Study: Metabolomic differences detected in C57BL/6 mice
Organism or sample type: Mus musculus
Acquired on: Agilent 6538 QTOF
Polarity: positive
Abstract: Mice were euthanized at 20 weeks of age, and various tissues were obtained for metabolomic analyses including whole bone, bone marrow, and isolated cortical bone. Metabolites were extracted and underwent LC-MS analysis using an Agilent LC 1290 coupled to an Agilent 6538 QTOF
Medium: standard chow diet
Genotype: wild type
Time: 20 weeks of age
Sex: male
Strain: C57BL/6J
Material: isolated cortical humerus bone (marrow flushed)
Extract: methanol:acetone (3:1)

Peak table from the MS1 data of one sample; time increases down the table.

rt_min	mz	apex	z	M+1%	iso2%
3.16	1033.610	1.4e3	-	-	-
3.18	503.235	8.7e3	-	-	-
3.18	498.992	4.8e3	-	-	-
3.18	151.117	3.5e3	-	-	-
3.18	617.340	3.0e3	-	-	-
3.18	144.062	2.8e3	-	-	-
3.18	296.289	2.5e3	-	-	-
3.18	521.823	2.0e3	-	-	-
3.18	519.213	1.9e3	-	-	-
3.18	450.023	1.8e3	-	-	-
3.18	281.080	1.7e3	-	-	-
3.18	871.792	1.4e3	-	-	-
3.18	297.968	1.3e3	-	-	-
3.18	386.921	1.2e3	-	-	-
3.18	395.983	1.2e3	-	-	-
3.20	130.155	7.4e3	-	-	-
3.20	257.108	5.6e3	-	-	-
3.20	106.948	4.3e3	-	-	-
3.20	245.133	3.8e3	-	-	-
3.20	279.090	3.6e3	-	-	-
3.20	227.158	3.1e3	-	-	-
3.20	150.972	2.6e3	-	-	-
3.20	359.229	1.9e3	-	-	-
3.20	506.924	1.8e3	-	-	-
3.23	611.323	2.3e3	-	-	-
3.23	404.905	2.2e3	-	-	-
3.23	285.294	2.2e3	-	-	-
3.23	614.371	2.0e3	2	82	-
3.23	161.101	2.0e3	-	-	-
3.23	259.108	1.9e3	-	-	-
3.23	230.039	1.4e3	-	-	-
3.23	249.151	1.3e3	-	-	-
3.25	424.163	6.9e3	-	-	-
3.25	606.380	4.5e3	2	60	-
3.25	446.879	4.0e3	-	-	-
3.25	174.934	3.7e3	-	-	-
3.25	556.856	3.0e3	-	-	-
3.25	401.336	2.2e3	-	-	-
3.25	301.134	2.2e3	-	-	-
3.25	256.957	1.7e3	-	-	-
3.25	651.855	1.6e3	-	-	-
3.25	465.200	1.2e3	-	-	-
3.27	573.332	8.6e3	2	86	-
3.27	315.156	6.0e3	-	-	-
3.27	270.975	5.8e3	-	-	-
3.27	128.104	5.7e3	-	-	-
3.27	603.335	5.6e3	2	55	-
3.27	595.349	5.3e3	2	51	-
3.27	198.125	4.7e3	-	-	-
3.27	589.305	3.6e3	2	87	-
3.27	352.897	2.7e3	-	-	-
3.27	151.121	2.7e3	-	-	-
3.27	598.391	2.7e3	2	104	-
3.27	367.230	2.0e3	-	-	-
3.27	734.812	1.9e3	-	-	-
3.27	715.361	1.8e3	-	-	-
3.27	463.873	1.8e3	-	-	-
3.27	228.228	1.6e3	-	-	-
3.27	641.833	1.6e3	-	-	-
3.27	545.815	1.6e3	-	-	-
3.27	1022.620	1.5e3	-	-	-
3.27	655.331	1.2e3	-	-	-
3.29	131.959	7.0e3	-	-	-
3.29	305.154	5.5e3	-	-	-
3.29	178.080	5.2e3	-	-	-
3.29	144.977	4.8e3	-	-	-
3.29	425.159	3.7e3	-	-	-
3.29	133.956	3.7e3	-	-	-
3.29	213.139	2.9e3	-	-	-
3.29	634.865	2.9e3	-	-	-
3.29	702.850	2.6e3	-	-	-
3.29	472.898	2.4e3	-	-	-
3.29	592.865	2.3e3	-	-	-
3.29	242.277	2.2e3	-	-	-
3.29	290.037	2.1e3	-	-	-
3.29	870.783	1.5e3	-	-	-
3.32	582.302	8.5e3	2	63	-
3.32	588.343	8.1e3	-	-	-
3.32	596.325	7.6e3	1	46	-
3.32	200.950	6.5e3	-	-	-
3.32	671.337	4.9e3	-	-	-
3.32	170.114	4.5e3	-	-	-
3.32	553.300	4.3e3	-	-	-
3.32	540.878	3.7e3	-	-	-
3.32	584.377	3.5e3	2	73	-
3.32	282.271	3.4e3	-	-	-
3.32	258.896	3.2e3	-	-	-
3.32	566.979	3.0e3	-	-	-
3.32	259.909	2.6e3	-	-	-
3.32	274.271	2.6e3	-	-	-
3.32	272.144	2.5e3	-	-	-
3.32	922.790	2.2e3	-	-	-
3.32	647.343	2.2e3	-	-	-
3.32	576.317	2.0e3	-	-	-
3.32	277.118	1.8e3	-	-	-
3.32	719.843	1.8e3	-	-	-
3.32	744.839	1.6e3	-	-	-
3.32	666.822	1.5e3	-	-	-
3.32	735.821	1.5e3	-	-	-
3.32	608.309	1.4e3	-	-	-
3.32	906.816	1.3e3	-	-	-
3.34	550.816	8.9e3	-	-	-
3.34	609.244	8.5e3	1	35	-
3.34	430.908	6.9e3	-	-	-
3.34	239.987	6.3e3	-	-	-
3.34	547.263	5.3e3	-	-	-
3.34	243.936	5.0e3	-	-	-
3.34	264.024	3.1e3	-	-	-
3.34	503.297	3.0e3	-	-	-
3.34	786.816	2.7e3	-	-	-
3.34	639.360	2.7e3	2	49	-
3.34	650.843	2.5e3	-	-	-
3.34	854.808	2.4e3	1	66	-
3.34	692.827	2.3e3	-	-	-
3.34	585.866	1.6e3	-	-	-
3.34	828.802	1.5e3	-	-	-
3.34	244.921	1.5e3	-	-	-
3.36	572.325	6.2e3	2	88	-
3.36	328.059	4.3e3	-	-	-
3.36	420.882	4.3e3	-	-	-
3.36	188.031	4.1e3	-	-	-
3.36	196.128	2.8e3	-	-	-
3.36	420.212	2.4e3	-	-	-
3.36	545.824	1.6e3	-	-	-
3.36	642.415	1.5e3	-	-	-
3.38	232.891	7.3e3	-	-	-
3.38	452.210	6.9e3	-	-	-
3.38	588.841	4.8e3	-	-	-
3.38	188.141	1.5e3	-	-	-
3.41	208.886	7.3e3	-	-	-
3.41	266.846	6.0e3	-	-	-
3.41	306.078	5.7e3	-	-	-
3.41	176.141	5.1e3	-	-	-
3.41	264.850	4.9e3	-	-	-
3.41	138.904	4.6e3	-	-	-
3.41	164.139	4.5e3	-	-	-
3.41	127.118	2.7e3	-	-	-
3.41	1109.672	2.4e3	-	-	-
3.43	258.812	4.9e3	-	-	-
3.43	196.860	4.8e3	-	-	-
3.43	382.759	4.5e3	-	-	-
3.43	127.122	3.0e3	-	-	-
3.43	1065.643	2.9e3	1	73	-
3.43	616.588	2.7e3	-	-	-
3.43	140.899	2.6e3	-	-	-
3.43	234.891	2.3e3	-	-	-
3.43	280.824	2.3e3	-	-	-
3.43	524.679	2.3e3	-	-	-
3.43	500.672	2.2e3	-	-	-
3.43	374.725	1.8e3	-	-	-
3.45	398.735	4.5e3	-	-	-
3.45	456.695	4.2e3	-	-	-
3.45	632.563	2.9e3	-	-	-
3.45	432.686	2.7e3	-	-	-
3.45	400.731	2.7e3	-	-	-
3.45	572.608	2.6e3	-	-	-
3.45	806.438	2.6e3	-	-	-
3.45	692.516	2.5e3	-	-	-
3.45	642.591	2.5e3	-	-	-
3.45	576.601	2.5e3	-	-	-
3.45	212.835	2.4e3	-	-	-
3.45	244.186	2.3e3	-	-	-
3.45	119.123	2.3e3	-	-	-
3.45	690.522	2.3e3	-	-	-
3.45	340.779	2.2e3	-	-	-
3.45	282.821	2.1e3	-	-	-
3.45	558.630	1.9e3	-	-	-
3.45	718.518	1.8e3	-	-	-
3.45	181.128	1.8e3	-	-	-
3.45	760.505	1.7e3	-	-	-
3.45	786.504	1.4e3	-	-	-
3.48	272.787	7.7e3	-	-	-
3.48	117.101	7.2e3	-	-	-
3.48	172.130	6.6e3	-	-	-
3.48	222.864	5.9e3	-	-	-
3.48	270.792	5.3e3	-	-	-
3.48	135.102	4.0e3	-	-	-
3.48	574.607	3.6e3	-	-	-
3.48	224.862	3.1e3	-	-	-
3.48	396.737	2.8e3	-	-	-
3.48	808.434	2.7e3	-	-	-
3.48	780.430	2.6e3	-	-	-
3.48	474.661	2.6e3	-	-	-
3.48	706.497	2.5e3	-	-	-
3.48	530.623	2.5e3	-	-	-
3.48	708.495	2.5e3	-	-	-
3.48	704.501	2.5e3	-	-	-
3.48	168.097	2.4e3	-	-	-
3.48	750.478	2.1e3	-	-	-
3.48	542.651	2.0e3	-	-	-
3.48	338.779	1.8e3	-	-	-
3.48	876.415	1.8e3	-	-	-
3.48	1026.274	1.6e3	-	-	-
3.48	272.178	1.6e3	-	-	-
3.48	964.332	1.5e3	-	-	-
3.50	230.108	9.0e3	-	-	-
3.50	406.677	4.0e3	-	-	-
3.50	814.378	3.6e3	-	-	-
3.50	448.660	3.4e3	-	-	-
3.50	648.538	3.3e3	-	-	-
